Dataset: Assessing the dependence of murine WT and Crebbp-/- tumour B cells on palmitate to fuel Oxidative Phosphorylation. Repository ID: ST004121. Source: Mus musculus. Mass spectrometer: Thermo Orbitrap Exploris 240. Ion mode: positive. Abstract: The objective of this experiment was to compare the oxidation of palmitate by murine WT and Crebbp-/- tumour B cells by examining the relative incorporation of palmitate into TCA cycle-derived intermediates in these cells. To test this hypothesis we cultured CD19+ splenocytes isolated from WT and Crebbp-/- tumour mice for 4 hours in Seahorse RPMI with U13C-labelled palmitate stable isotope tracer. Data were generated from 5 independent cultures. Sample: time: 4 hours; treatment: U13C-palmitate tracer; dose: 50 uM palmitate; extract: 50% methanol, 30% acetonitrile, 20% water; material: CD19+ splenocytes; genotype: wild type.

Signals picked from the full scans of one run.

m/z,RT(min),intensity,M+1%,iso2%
337.110,7.52,1.8e5,-,-
336.087,7.52,1.8e5,-,-
465.099,7.52,8.4e4,-,-
629.093,7.52,4.4e4,-,-
148.004,7.53,4.4e5,-,-
462.125,7.53,2.3e5,-,-
734.136,7.53,2.1e5,34,-
413.998,7.53,1.3e5,-,-
420.015,7.53,1.2e5,-,-
295.001,7.53,1.0e5,-,-
273.019,7.53,9.6e4,-,-
566.085,7.53,6.8e4,-,-
479.115,7.53,6.8e4,-,-
330.010,7.53,6.6e4,-,-
361.088,7.53,6.0e4,-,-
258.153,7.53,5.8e4,-,-
215.070,7.53,5.8e4,-,-
317.171,7.53,5.2e4,-,-
230.096,7.55,5.8e5,13,-
343.164,7.55,4.0e5,10,-
133.074,7.55,2.6e5,-,-
609.122,7.55,2.0e5,27,-
673.213,7.55,8.1e4,-,-
246.022,7.55,7.3e4,-,-
545.030,7.55,7.2e4,-,-
246.091,7.55,5.6e4,-,-
283.227,7.55,5.4e4,-,-
114.066,7.55,5.3e4,-,-
102.091,7.55,5.1e4,-,-
133.080,7.56,1.1e6,10,-
484.107,7.56,7.4e5,12,12
156.077,7.56,7.1e5,-,-
280.092,7.56,1.4e5,-,-
546.614,7.56,8.4e4,-,-
245.107,7.56,7.9e4,-,-
495.097,7.56,7.0e4,-,-
419.316,7.56,6.2e4,-,-
117.102,7.56,5.5e4,-,-
631.103,7.56,4.9e4,-,-
132.074,7.58,1.6e5,-,-
441.184,7.58,1.1e5,-,-
527.143,7.58,1.1e5,32,-
500.071,7.58,1.0e5,-,-
695.195,7.58,7.4e4,-,-
421.599,7.58,6.9e4,-,-
447.692,7.58,6.1e4,-,-
316.983,7.58,5.5e4,-,-
686.201,7.58,4.8e4,-,-
359.092,7.59,2.0e5,-,-
506.089,7.59,1.3e5,-,-
170.058,7.59,1.1e5,-,-
405.190,7.59,7.3e4,-,-
204.995,7.59,7.1e4,-,-
589.651,7.59,4.7e4,-,-
144.066,7.59,4.4e4,-,-
381.074,7.61,2.0e5,-,-
252.049,7.61,6.5e4,-,-
570.180,7.63,4.2e5,20,15
169.986,7.63,3.4e5,-,-
192.138,7.63,2.2e5,-,-
406.203,7.63,8.0e4,-,-
413.119,7.63,6.3e4,-,-
209.979,7.63,4.8e4,-,-
253.216,7.63,4.5e4,-,-
149.060,7.63,4.2e4,-,-
129.066,7.64,2.1e5,-,-
261.121,7.64,7.3e4,-,-
290.035,7.64,6.8e4,-,-
464.636,7.64,6.5e4,-,-
185.128,7.64,4.5e4,-,-
299.258,7.64,4.5e4,-,-
194.085,7.67,8.6e5,-,-
406.189,7.67,9.7e4,-,-
592.162,7.67,7.3e4,-,-
388.197,7.67,6.6e4,-,-
427.154,7.67,6.1e4,-,-
110.071,7.67,6.1e4,-,-
182.190,7.67,5.9e4,-,-
467.147,7.67,5.6e4,-,-
275.091,7.67,5.6e4,-,-
582.273,7.67,4.5e4,-,-
335.158,7.67,4.5e4,-,-
156.077,7.69,7.0e5,10,-
206.139,7.69,6.7e4,-,-
367.165,7.69,6.2e4,-,-
421.174,7.69,5.9e4,-,-
118.086,7.70,7.4e5,-,-
217.129,7.70,5.7e5,10,-
110.027,7.70,3.5e5,-,-
339.621,7.70,2.0e5,25,-
106.086,7.70,2.0e5,-,-
219.136,7.70,1.8e5,-,-
291.069,7.70,1.0e5,-,-
439.211,7.70,7.2e4,-,-
321.115,7.70,6.4e4,-,-
397.184,7.70,5.4e4,-,-
230.175,7.70,4.7e4,-,-
507.672,7.70,4.6e4,-,-
405.200,7.72,3.0e5,-,-
256.059,7.72,7.0e4,-,-
